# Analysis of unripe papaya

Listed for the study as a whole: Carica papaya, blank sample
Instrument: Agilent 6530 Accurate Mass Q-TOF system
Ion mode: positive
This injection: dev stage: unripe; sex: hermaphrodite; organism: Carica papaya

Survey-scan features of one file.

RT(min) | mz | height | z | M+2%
24.96 | 163.129 | 4.7e3 | - | -
25.00 | 237.111 | 6.7e3 | 1 | -
25.29 | 387.177 | 5.3e3 | 1 | -
25.33 | 223.062 | 4.6e3 | - | -
25.35 | 158.152 | 3.2e4 | 1 | -
25.36 | 237.110 | 2.0e4 | 1 | -
25.36 | 115.075 | 1.2e4 | 1 | -
25.36 | 272.256 | 5.6e3 | - | -
25.47 | 249.204 | 6.0e3 | - | -
25.54 | 219.185 | 1.5e4 | - | -
26.05 | 110.008 | 7.0e3 | - | -
26.07 | 214.251 | 4.6e3 | - | -
26.09 | 513.242 | 7.8e3 | 1 | 13
26.09 | 432.232 | 6.5e3 | - | -
26.09 | 410.163 | 4.8e3 | 1 | -
26.09 | 426.137 | 6.8e3 | - | -
26.10 | 445.230 | 3.1e4 | - | -
26.10 | 409.160 | 1.8e4 | - | -
26.10 | 369.167 | 6.8e3 | 1 | -
26.11 | 418.220 | 5.1e4 | 1 | 6
26.11 | 425.133 | 2.8e4 | - | -
26.11 | 281.100 | 6.9e3 | 1 | -
26.11 | 387.178 | 4.5e5 | 1 | 4
26.11 | 404.204 | 4.5e5 | 1 | 4
26.11 | 121.064 | 1.2e4 | 1 | -
26.12 | 267.121 | 1.9e4 | 1 | -
26.12 | 446.234 | 8.5e3 | 1 | -
26.13 | 105.069 | 1.1e4 | - | -
26.14 | 431.214 | 6.5e3 | - | -
26.16 | 151.034 | 4.8e3 | - | -
26.17 | 178.121 | 4.7e3 | - | -
26.18 | 422.272 | 3.8e4 | 1 | -
26.20 | 163.059 | 6.1e3 | - | -
26.28 | 404.173 | 6.9e3 | - | -
26.28 | 109.999 | 7.1e3 | - | -
26.31 | 127.061 | 6.9e3 | - | -
26.34 | 127.071 | 7.9e3 | - | -
26.38 | 163.074 | 6.7e3 | - | -
26.43 | 163.130 | 4.5e3 | - | -
26.44 | 151.034 | 4.6e3 | - | -
